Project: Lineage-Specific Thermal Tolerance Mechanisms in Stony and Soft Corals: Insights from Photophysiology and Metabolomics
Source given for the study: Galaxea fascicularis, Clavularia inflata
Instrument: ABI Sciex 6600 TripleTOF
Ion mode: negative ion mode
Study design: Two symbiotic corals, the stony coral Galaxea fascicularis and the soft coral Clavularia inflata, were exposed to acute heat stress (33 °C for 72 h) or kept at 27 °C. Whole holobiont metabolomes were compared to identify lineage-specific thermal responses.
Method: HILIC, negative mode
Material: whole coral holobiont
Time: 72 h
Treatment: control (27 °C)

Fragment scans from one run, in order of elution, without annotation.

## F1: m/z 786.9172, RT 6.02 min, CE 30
# m/z	Abund
622.9161	100
540.9106	57
704.9130	45
458.9006	12
141.0173	11
532.9854	4
786.9102	3
376.9045	3
458.9279	3
540.8674	2

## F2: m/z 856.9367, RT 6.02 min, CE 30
# m/z	Abund
141.0169	100
630.9609	18
492.9845	16
734.9435	13
656.9996	12
410.9927	11
59.0142	9
712.9767	8
734.9993	7
223.0143	7
652.9257	7
365.0444	6
447.0408	6
283.0331	5
574.9769	5
570.9283	5
794.9314	4
712.9512	4

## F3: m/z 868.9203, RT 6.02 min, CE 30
# m/z	Abund
704.9182	100
622.9207	46
786.9141	29
141.0173	23
786.9420	15
540.9100	5
458.9059	5
223.0183	4
540.8864	3

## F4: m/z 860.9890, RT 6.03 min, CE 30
# m/z	Abund
614.9808	100
696.9851	75
532.9796	57
574.9963	21
410.9852	19
492.9876	12
141.0159	10
778.9759	10
656.9950	10
450.9762	7
656.9650	6
657.0213	4
328.9724	4
613.0510	3
738.9918	2
739.0090	2

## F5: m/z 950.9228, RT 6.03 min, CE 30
# m/z	Abund
786.9236	100
868.9348	41
704.9182	36
868.9078	29
141.0171	20
622.9180	12
786.9658	10
868.8784	10
704.8860	5
540.8968	5
59.0160	4
305.0209	3
223.0187	2

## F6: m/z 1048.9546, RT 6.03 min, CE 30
# m/z	Abund
884.9501	100
966.9709	60
802.9516	27
966.9278	16
762.9404	15
720.9627	15
967.0447	13
141.0185	8
844.9144	8
762.9876	7
223.0250	6
680.9468	5
638.9506	5
556.9381	5
802.9147	4
720.9435	4
59.0161	3
948.9675	3

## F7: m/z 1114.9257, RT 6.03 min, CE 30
# m/z	Abund
1032.9324	100
950.9308	68
141.0169	20
1033.4464	17
786.9279	14
868.9334	13
991.9637	11
1073.9570	8
1073.9048	5
868.8988	5
950.8760	4
59.0164	3
704.9161	3
223.0250	3
786.8845	3
60.9673	2
60.9544	2

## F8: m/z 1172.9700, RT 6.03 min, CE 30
# m/z	Abund
1008.9709	100
1090.9835	86
1172.9653	27
926.9720	24
844.9694	21
680.9468	10
926.9476	7
141.0189	6
1009.0259	4
1090.8412	4
223.0236	3
305.0170	3
762.9605	2
598.9534	2

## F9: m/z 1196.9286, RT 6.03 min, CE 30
# m/z	Abund
1114.9377	100
1032.9436	72
1114.8967	35
950.9339	18
1155.9703	16
868.9092	13
786.9239	12
1073.9829	11
141.0164	11
950.8942	11
704.9050	8
1074.4106	6
868.9503	6
1155.9294	5
1114.8455	5
1033.0081	5
950.9736	5
223.0229	4

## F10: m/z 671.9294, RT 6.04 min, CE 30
# m/z	Abund
141.0159	100
328.9804	41
343.9933	34
425.9870	23
59.0173	19
410.9905	16
409.7047	9
564.8754	8
246.9767	6
142.0194	3

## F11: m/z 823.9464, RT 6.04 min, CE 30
# m/z	Abund
615.9861	100
679.9776	44
697.9952	43
533.9835	43
532.9731	39
614.9868	38
681.9521	31
141.0191	30
597.9714	30
599.9623	25
410.9869	25
450.9839	15
576.0046	14
680.9597	14
492.9919	13
696.9940	13
658.9943	12
761.9337	11

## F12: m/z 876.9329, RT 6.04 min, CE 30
# m/z	Abund
141.0167	100
59.0162	18
696.9951	13
223.0191	11
142.0191	9

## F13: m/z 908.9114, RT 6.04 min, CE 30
# m/z	Abund
826.9211	100
744.9182	79
662.9055	53
744.8852	28
704.9098	26
682.9850	24
802.9633	23
802.9304	21
720.9277	19
141.0190	19
786.9278	13
764.9852	12
580.8914	11
846.9755	10
638.9529	10
726.8804	10
847.0265	8
802.9913	8

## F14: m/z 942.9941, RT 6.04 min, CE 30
# m/z	Abund
778.9858	100
696.9881	92
614.9845	62
738.9985	42
141.0168	25
532.9874	21
696.9486	18
861.0101	12
574.9888	12
575.0196	10
860.9771	10
614.9600	9
760.9849	9
860.9488	7
760.9481	7
657.0054	6
223.0218	6
697.0470	4

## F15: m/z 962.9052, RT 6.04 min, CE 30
# m/z	Abund
141.0170	100
635.0305	24
717.0054	24
717.0355	24
880.9299	20
839.9249	17
670.3179	15
634.9874	15
59.0167	7
469.0156	6
552.9803	3
471.0373	3

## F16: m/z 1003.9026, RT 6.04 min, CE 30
# m/z	Abund
141.0168	100
880.9075	92
921.9031	36
962.9142	22
899.9201	21
839.9249	14
59.0153	12
962.9448	7

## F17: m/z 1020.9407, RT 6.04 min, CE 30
# m/z	Abund
141.0157	100
816.9915	27
59.0125	16
223.0224	14
305.0273	12
223.0136	7

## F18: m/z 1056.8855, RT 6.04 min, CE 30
# m/z	Abund
974.8865	100
892.8790	94
1056.8918	53
141.0163	42
1015.8581	38
974.7621	29
892.9079	27
974.8398	27
933.9062	20
810.8810	15
974.9243	12
974.9388	8
59.0131	5
55.0089	4

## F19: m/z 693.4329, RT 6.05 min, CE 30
# m/z	Abund
141.0168	100
59.0134	21
156.0285	11
548.9584	7

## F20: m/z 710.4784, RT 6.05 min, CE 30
# m/z	Abund
141.0164	100
704.9130	31
59.0147	13
705.9496	11
223.0205	8
546.7873	7
522.8741	7
628.8423	5
650.2391	3
628.8195	3
546.8333	2

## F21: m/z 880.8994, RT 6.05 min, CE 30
# m/z	Abund
141.0169	100
736.9366	54
635.0108	44
553.0051	35
469.0391	21
799.0118	21
774.9525	21
717.0073	20
470.9916	16
774.9326	14
692.9480	13
305.0193	13
59.0145	8
470.9787	5

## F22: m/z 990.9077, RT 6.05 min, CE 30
# m/z	Abund
908.9124	100
826.9174	79
744.9034	27
846.9796	25
990.9203	23
141.0173	18
662.8912	16
868.9350	15
868.9152	13
884.9474	12
908.9569	8
868.8852	8
786.9395	7
744.9412	7
720.9319	7
744.9139	5
223.0170	4

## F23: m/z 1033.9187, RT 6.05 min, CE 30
# m/z	Abund
869.9371	100
951.9721	67
141.0151	53
951.9223	51
1033.9260	35
869.8900	13
950.9506	7
223.0187	7
868.9388	6

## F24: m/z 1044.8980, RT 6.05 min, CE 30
# m/z	Abund
1003.9360	100
141.0164	65
921.9266	53
1003.9884	11
717.0486	9

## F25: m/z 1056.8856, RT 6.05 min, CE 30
# m/z	Abund
892.8853	100
974.9053	80
974.8571	62
1056.8857	29
974.9355	11
892.9330	10
810.8801	10
810.9005	10
141.0236	7
1015.9349	5
141.0138	3

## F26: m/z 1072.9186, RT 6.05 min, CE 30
# m/z	Abund
990.9221	100
1072.9299	59
908.9324	35
966.9704	28
950.9268	20
826.8965	19
908.9020	18
141.0214	15
990.8878	12
950.9895	12
59.0135	7
826.9369	7
868.9131	6
1054.8982	4
908.9979	4

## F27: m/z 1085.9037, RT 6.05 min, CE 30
# m/z	Abund
141.0186	100
1003.8572	50
1003.9373	25
981.9606	25

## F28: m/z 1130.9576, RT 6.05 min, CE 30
# m/z	Abund
1069.9282	100
966.9333	95
1070.4218	80
1077.9346	60
1048.9451	59
1130.9698	21

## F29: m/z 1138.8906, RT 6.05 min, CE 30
# m/z	Abund
1056.9161	100
974.9023	61
974.8575	48
1056.8514	48
1138.8888	47
1097.9253	30
1056.8906	16

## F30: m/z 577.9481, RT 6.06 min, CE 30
# m/z	Abund
329.9859	100
141.0169	81
351.9545	77
328.9796	76
286.9779	61
287.9760	48
564.8887	45
368.9753	43
247.9850	37
369.9771	37
413.9578	34
246.9790	31
411.9830	25
59.0139	24
498.9038	24
204.9767	20
540.9066	18
142.0164	16
